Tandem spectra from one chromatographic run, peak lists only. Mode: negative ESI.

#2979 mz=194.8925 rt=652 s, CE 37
126.9051 [100%]
194.8924 [5%]

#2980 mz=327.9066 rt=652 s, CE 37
126.9052 [100%]

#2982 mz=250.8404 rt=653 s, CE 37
100.9462 [100%]
126.9051 [12%]
250.8405 [18%]

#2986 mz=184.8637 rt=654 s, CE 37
58.0564 [5%]
72.8941 [4%]
126.9050 [100%]
184.8639 [54%]

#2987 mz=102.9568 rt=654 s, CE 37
57.0344 [4%]
59.0137 [100%]

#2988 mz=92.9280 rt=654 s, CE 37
65.0144 [60%]
66.0178 [100%]
74.0367 [6%]

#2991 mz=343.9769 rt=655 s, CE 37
50.6489 [7%]
55.8091 [6%]
56.8735 [8%]
62.4174 [7%]
72.5542 [12%]
75.5925 [7%]
78.2222 [7%]
98.9492 [100%]
111.1126 [8%]
114.7515 [7%]
216.2396 [9%]
335.5755 [8%]

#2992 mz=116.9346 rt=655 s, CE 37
73.0295 [67%]
90.0098 [25%]
106.0834 [4%]
116.9347 [100%]

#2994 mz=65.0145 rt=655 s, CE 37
64.0066 [6%]
65.0144 [100%]

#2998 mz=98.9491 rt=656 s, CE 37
82.9542 [4%]
98.9490 [100%]

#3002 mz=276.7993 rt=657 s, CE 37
126.9051 [100%]
276.7994 [83%]

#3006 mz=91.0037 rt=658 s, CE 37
50.0033 [100%]
57.0772 [39%]
69.7986 [45%]
75.7457 [47%]

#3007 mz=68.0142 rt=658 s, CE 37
50.0033 [79%]
65.9986 [3%]
68.0142 [100%]

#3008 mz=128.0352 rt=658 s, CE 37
52.2611 [7%]
71.0060 [7%]
75.3565 [7%]
91.6783 [7%]
105.6531 [8%]
107.2598 [7%]
128.0353 [100%]

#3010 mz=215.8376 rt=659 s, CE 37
72.0896 [4%]
72.0931 [3%]
126.9050 [54%]
215.8378 [100%]

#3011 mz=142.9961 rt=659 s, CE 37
60.9175 [6%]
75.0088 [100%]
116.0257 [8%]
130.8833 [7%]

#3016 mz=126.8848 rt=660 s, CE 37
126.9050 [100%]
127.0482 [1%]

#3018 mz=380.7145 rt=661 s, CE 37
126.9051 [100%]
380.7147 [13%]

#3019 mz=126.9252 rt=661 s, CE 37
126.9050 [100%]
127.0511 [1%]

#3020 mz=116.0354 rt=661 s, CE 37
63.0531 [5%]
65.0143 [8%]
89.0146 [100%]

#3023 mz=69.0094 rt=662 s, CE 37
58.1632 [3%]
60.9028 [3%]
69.0094 [100%]

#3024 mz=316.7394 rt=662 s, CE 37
94.9162 [1%]
112.9860 [13%]
120.0593 [1%]
126.9050 [19%]
180.9759 [1%]
209.0638 [1%]
263.9395 [2%]
316.7398 [100%]

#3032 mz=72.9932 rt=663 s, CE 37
51.1073 [46%]
52.4934 [44%]
55.9358 [43%]
63.2886 [41%]
65.0981 [43%]
72.9933 [100%]

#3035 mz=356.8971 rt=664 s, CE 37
53.3839 [4%]
55.0712 [4%]
61.1736 [3%]
67.7646 [4%]
70.0567 [4%]
72.7370 [4%]
124.3752 [4%]
126.9049 [100%]
188.3285 [4%]
235.4151 [4%]
248.3240 [4%]
340.4632 [4%]

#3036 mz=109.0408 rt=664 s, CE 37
67.0300 [100%]
109.0409 [27%]

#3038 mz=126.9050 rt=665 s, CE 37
126.9051 [100%]

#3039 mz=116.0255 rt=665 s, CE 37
51.9121 [5%]
60.6767 [7%]
64.5561 [5%]
67.2177 [5%]
72.3419 [11%]
73.7776 [5%]
82.1908 [5%]
86.7998 [5%]
86.8484 [5%]
89.0146 [86%]
105.7385 [6%]
112.5348 [6%]
116.0254 [100%]

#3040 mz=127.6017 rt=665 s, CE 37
61.1808 [85%]
68.3266 [80%]
107.8328 [100%]

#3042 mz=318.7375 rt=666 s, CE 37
51.3539 [4%]
71.1920 [26%]
95.4220 [4%]
96.7494 [5%]
126.9052 [24%]
129.1300 [4%]
236.6969 [5%]
318.7377 [100%]

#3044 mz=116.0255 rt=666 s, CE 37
57.9248 [7%]
73.0294 [100%]
90.0098 [41%]
90.0175 [10%]
98.1234 [8%]

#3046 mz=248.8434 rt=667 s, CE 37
98.9491 [100%]
112.9857 [3%]
126.9051 [12%]
248.8434 [16%]

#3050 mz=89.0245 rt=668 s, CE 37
55.7930 [8%]
55.8994 [9%]
65.7931 [7%]
71.8333 [7%]
72.3457 [10%]
79.7496 [7%]
89.0243 [100%]

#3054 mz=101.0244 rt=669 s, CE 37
84.9513 [100%]

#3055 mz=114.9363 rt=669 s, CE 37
51.6186 [2%]
56.7052 [2%]
60.6819 [2%]
68.7677 [2%]
69.1116 [2%]
71.1961 [2%]
72.5490 [3%]
73.0405 [4%]
73.3049 [2%]
92.6995 [2%]
105.7697 [2%]
107.8801 [2%]
110.4979 [2%]
114.9363 [100%]

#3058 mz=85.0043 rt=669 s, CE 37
54.0178 [1%]
57.9933 [7%]
85.0044 [100%]

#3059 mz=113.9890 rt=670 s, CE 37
71.0829 [39%]
71.9811 [45%]
71.9849 [100%]
78.9161 [44%]

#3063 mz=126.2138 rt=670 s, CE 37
50.4940 [21%]
65.6792 [19%]
79.0326 [22%]
83.6080 [20%]
109.1949 [21%]
126.2147 [100%]

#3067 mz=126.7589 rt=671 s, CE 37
126.9051 [100%]

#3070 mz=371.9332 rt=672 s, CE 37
126.9050 [100%]

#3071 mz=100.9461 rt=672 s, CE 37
57.0343 [1%]
84.9511 [4%]
100.9461 [100%]

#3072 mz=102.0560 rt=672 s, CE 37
72.3077 [13%]
74.0251 [12%]
77.9749 [12%]
102.0560 [100%]

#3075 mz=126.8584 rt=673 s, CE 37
126.9051 [100%]

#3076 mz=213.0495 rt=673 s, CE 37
52.4911 [5%]
109.0413 [5%]
113.7159 [4%]
127.0513 [8%]
127.3354 [4%]
145.0620 [100%]
161.6921 [4%]

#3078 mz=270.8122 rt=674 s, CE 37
126.9052 [100%]

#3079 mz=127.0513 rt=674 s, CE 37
126.9051 [100%]

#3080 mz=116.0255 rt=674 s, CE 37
72.0597 [8%]
73.0297 [100%]
90.0099 [55%]
113.9117 [9%]

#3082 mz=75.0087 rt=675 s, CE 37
72.9931 [8%]
75.0088 [100%]

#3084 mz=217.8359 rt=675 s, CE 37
52.9886 [4%]
126.9051 [64%]
141.9470 [4%]
217.8363 [100%]

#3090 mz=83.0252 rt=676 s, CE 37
71.8537 [5%]
78.6785 [2%]
83.0252 [100%]

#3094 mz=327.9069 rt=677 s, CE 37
126.9052 [100%]

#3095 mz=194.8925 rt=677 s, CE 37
75.0087 [6%]
126.9051 [100%]
129.0196 [4%]

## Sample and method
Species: Mus musculus
Mass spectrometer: Thermo Q Exactive Plus Orbitrap
Material: primary hepatocytes
Treatment: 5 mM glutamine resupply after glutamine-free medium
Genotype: GLS2 knockout
Time: 60 min after glutamine
This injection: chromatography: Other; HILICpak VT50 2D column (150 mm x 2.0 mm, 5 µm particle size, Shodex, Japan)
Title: GLS2KO vs WT mouse hepatocytes
